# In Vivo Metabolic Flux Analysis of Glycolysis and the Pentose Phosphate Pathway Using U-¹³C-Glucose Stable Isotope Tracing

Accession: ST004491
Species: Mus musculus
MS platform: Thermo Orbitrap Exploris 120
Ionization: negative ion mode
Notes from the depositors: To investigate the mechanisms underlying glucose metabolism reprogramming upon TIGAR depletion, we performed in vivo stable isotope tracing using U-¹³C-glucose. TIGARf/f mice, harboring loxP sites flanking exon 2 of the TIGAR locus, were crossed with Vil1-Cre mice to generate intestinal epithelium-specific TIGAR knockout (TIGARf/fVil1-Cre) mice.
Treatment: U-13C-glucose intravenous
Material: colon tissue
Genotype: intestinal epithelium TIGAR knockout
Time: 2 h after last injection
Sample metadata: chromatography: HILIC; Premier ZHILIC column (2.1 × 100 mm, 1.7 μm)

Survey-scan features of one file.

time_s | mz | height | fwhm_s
21 | 221.1547 | 2.3e6 | 2
21 | 335.2956 | 2.1e6 | 3
21 | 250.1449 | 1.5e6 | 2
21 | 311.2955 | 1.3e6 | 3
21 | 680.5008 | 1.3e6 | 1
21 | 361.3111 | 1.1e6 | 2
21 | 180.0316 | 1.1e6 | 1
21 | 706.5160 | 7.7e5 | 2
21 | 365.3425 | 7.1e5 | 1
21 | 363.3267 | 5.7e5 | 1
21 | 869.4278 | 3.8e5 | 1
21 | 208.0265 | 2.2e6 | 2
21 | 868.5215 | 2.0e6 | 3
21 | 337.3112 | 1.8e6 | 2
21 | 656.5007 | 9.8e5 | 3
21 | 387.2516 | 7.0e5 | 5
21 | 797.5334 | 6.8e5 | 1
21 | 479.2838 | 6.1e5 | 2
21 | 481.2996 | 5.6e5 | 2
21 | 695.4526 | 5.0e5 | 1
21 | 96.1676 | 3.1e5 | 2
21 | 531.3326 | 2.4e5 | 1
22 | 232.0364 | 2.3e6 | 1
22 | 793.5025 | 1.7e6 | 3
22 | 866.5910 | 1.5e6 | 3
22 | 845.5322 | 1.5e6 | 3
22 | 869.6100 | 1.1e6 | 4
22 | 297.2800 | 9.0e5 | 3
22 | 824.5811 | 8.1e5 | 1
22 | 297.0471 | 6.2e5 | 2
22 | 703.4891 | 3.5e5 | 1
22 | 82.8165 | 3.3e5 | 1
22 | 239.0597 | 2.2e6 | 2
22 | 431.1894 | 2.1e6 | 1
22 | 293.1794 | 2.1e6 | 3
22 | 293.2485 | 2.0e6 | 2
22 | 319.2645 | 1.3e6 | 4
22 | 224.0280 | 1.2e6 | 2
22 | 864.5758 | 1.2e6 | 3
22 | 135.8948 | 1.1e6 | 4
22 | 225.0252 | 1.0e6 | 2
22 | 112.0517 | 8.7e5 | 6
22 | 373.0453 | 7.0e5 | 3
22 | 769.5024 | 1.5e6 | 2
22 | 795.5178 | 1.5e6 | 2
22 | 381.3373 | 1.0e6 | 2
22 | 606.7526 | 6.9e5 | 5
23 | 136.8917 | 2.1e6 | 5
23 | 794.5059 | 1.1e6 | 2
23 | 771.5177 | 9.6e5 | 2
23 | 772.5264 | 9.2e5 | 3
23 | 838.5600 | 8.9e5 | 4
23 | 341.2698 | 7.0e5 | 2
23 | 847.4424 | 6.3e5 | 3
23 | 184.9843 | 2.3e6 | 1
23 | 429.1737 | 1.3e6 | 3
23 | 191.1805 | 1.3e6 | 3
23 | 159.9392 | 6.7e5 | 4
23 | 73.0295 | 5.9e5 | 21
23 | 383.1896 | 4.8e5 | 2
23 | 359.2878 | 3.8e5 | 2
23 | 746.5125 | 2.5e6 | 3
23 | 405.1738 | 2.5e6 | 2
23 | 817.5793 | 1.9e6 | 5
23 | 229.1961 | 1.8e6 | 3
23 | 868.6067 | 1.6e6 | 5
23 | 291.2330 | 1.2e6 | 4
23 | 441.2031 | 1.0e6 | 8
23 | 76.3125 | 8.9e5 | 3
23 | 791.5635 | 8.7e5 | 6
23 | 75.8086 | 8.5e5 | 3
23 | 379.1580 | 8.3e5 | 4
23 | 317.2484 | 6.8e5 | 3
23 | 543.3203 | 5.3e5 | 2
23 | 76.3119 | 4.5e5 | 3
23 | 434.2369 | 1.4e6 | 3
23 | 381.1737 | 1.3e6 | 4
23 | 309.2710 | 1.2e6 | 3
23 | 788.5446 | 1.1e6 | 6
23 | 410.2372 | 1.0e6 | 3
23 | 764.5230 | 9.4e5 | 3
23 | 355.1579 | 9.1e5 | 1
23 | 70.3125 | 9.0e5 | 4
23 | 363.2518 | 8.1e5 | 4
23 | 867.5942 | 7.6e5 | 5
23 | 286.2619 | 7.1e5 | 4
23 | 70.3119 | 5.1e5 | 2
23 | 75.8082 | 4.4e5 | 4
24 | 269.2487 | 2.3e6 | 5
24 | 249.1497 | 2.0e6 | 2
24 | 390.2685 | 2.0e6 | 3
24 | 745.5024 | 9.8e5 | 3
24 | 359.2374 | 7.4e5 | 4
24 | 299.0264 | 2.0e6 | 2
24 | 388.2526 | 1.9e6 | 3
24 | 165.0409 | 1.9e6 | 1
24 | 299.2016 | 1.3e6 | 2
24 | 433.2724 | 1.3e6 | 3
24 | 519.3202 | 1.1e6 | 2
24 | 149.0096 | 1.0e6 | 1
24 | 385.2361 | 8.3e5 | 5
24 | 556.2680 | 8.1e5 | 2
24 | 363.2404 | 7.6e5 | 2
24 | 814.5601 | 1.5e6 | 6
24 | 517.3047 | 9.1e5 | 3
24 | 347.2592 | 9.0e5 | 3
24 | 824.5815 | 5.7e5 | 4
25 | 790.5602 | 1.8e6 | 6
25 | 343.2278 | 1.0e6 | 3
25 | 337.2368 | 5.0e5 | 5
25 | 764.5443 | 4.7e5 | 4
25 | 362.2369 | 2.4e6 | 4
25 | 437.3036 | 1.6e6 | 3
25 | 144.0455 | 1.1e6 | 1
25 | 283.1104 | 1.0e6 | 2
25 | 239.2017 | 8.8e5 | 3
25 | 738.5079 | 8.3e5 | 3
25 | 345.2435 | 8.2e5 | 4
25 | 275.2017 | 7.6e5 | 3
25 | 535.2133 | 7.4e5 | 2
25 | 491.2888 | 5.9e5 | 2
25 | 762.5290 | 5.5e5 | 3
25 | 825.5834 | 4.8e5 | 2
25 | 361.2369 | 4.6e5 | 4
25 | 379.2256 | 4.4e5 | 2
25 | 437.2676 | 4.2e5 | 2
25 | 321.2435 | 2.4e6 | 4
25 | 249.1860 | 2.1e6 | 3
25 | 507.1819 | 1.7e6 | 3
25 | 423.2516 | 1.6e6 | 4
25 | 509.1976 | 1.4e6 | 6
25 | 386.2371 | 1.1e6 | 2
25 | 279.2249 | 1.1e6 | 1
25 | 844.6055 | 8.2e5 | 2
25 | 449.2672 | 7.5e5 | 2
25 | 160.9355 | 6.1e5 | 4
25 | 523.1769 | 4.3e5 | 5
25 | 464.2782 | 4.2e5 | 4
25 | 447.2516 | 4.1e5 | 2
26 | 812.5443 | 7.2e5 | 5
26 | 317.2122 | 5.8e5 | 2
26 | 307.2278 | 5.6e5 | 1
26 | 181.0156 | 4.3e5 | 1
26 | 776.5443 | 3.1e5 | 3
26 | 792.5711 | 2.4e5 | 2
26 | 168.9894 | 2.0e6 | 17
26 | 213.1860 | 1.1e6 | 3
26 | 195.1391 | 6.6e5 | 2
26 | 235.1704 | 5.5e5 | 2
26 | 207.1391 | 4.0e5 | 2
26 | 272.2312 | 8.9e5 | 4
26 | 239.1289 | 5.6e5 | 1
26 | 283.2278 | 4.2e5 | 3
26 | 211.1703 | 3.9e5 | 1
26 | 740.5229 | 3.1e5 | 2
26 | 305.2396 | 2.1e6 | 2
26 | 121.0295 | 1.8e6 | 1
26 | 293.2122 | 1.0e6 | 3
26 | 285.2436 | 8.8e5 | 3
26 | 94.0047 | 3.6e5 | 1
26 | 311.2592 | 3.2e5 | 2
27 | 138.0197 | 1.8e6 | 1
27 | 269.1313 | 1.4e6 | 2
27 | 277.1808 | 4.2e5 | 3
27 | 255.1967 | 4.1e5 | 3
27 | 759.5658 | 3.1e5 | 4
27 | 360.2990 | 2.6e5 | 1
27 | 249.1530 | 1.3e6 | 2
27 | 281.2124 | 8.3e5 | 3
27 | 845.6093 | 2.5e5 | 2
27 | 281.2406 | 1.7e6 | 2
27 | 630.3412 | 1.1e6 | 4
27 | 197.1547 | 9.1e5 | 2
27 | 185.1547 | 8.6e5 | 2
27 | 508.3046 | 5.5e5 | 6
27 | 632.3574 | 3.3e5 | 4
27 | 229.1809 | 2.6e5 | 2
27 | 761.5814 | 1.1e6 | 4
27 | 375.2905 | 4.3e5 | 4
28 | 214.0986 | 1.2e6 | 1
28 | 187.0877 | 1.1e6 | 1
28 | 277.1445 | 3.5e5 | 3
28 | 582.3411 | 2.6e5 | 7
28 | 248.1326 | 1.0e6 | 2
28 | 267.1966 | 6.8e5 | 4
28 | 183.0047 | 5.1e5 | 1
28 | 608.3572 | 4.7e5 | 3
28 | 311.2228 | 4.1e5 | 5
28 | 275.1436 | 3.9e5 | 2
28 | 87.0034 | 3.0e5 | 1
28 | 235.1374 | 4.5e5 | 2
28 | 93.0094 | 6.0e5 | 1
28 | 554.2894 | 4.3e5 | 5
28 | 183.1390 | 3.4e5 | 3
29 | 455.3167 | 1.1e6 | 5
29 | 313.2385 | 7.0e5 | 4
29 | 507.2918 | 5.4e5 | 6
29 | 201.0227 | 4.1e5 | 2
29 | 245.0126 | 3.9e5 | 1
29 | 262.9077 | 3.6e5 | 1
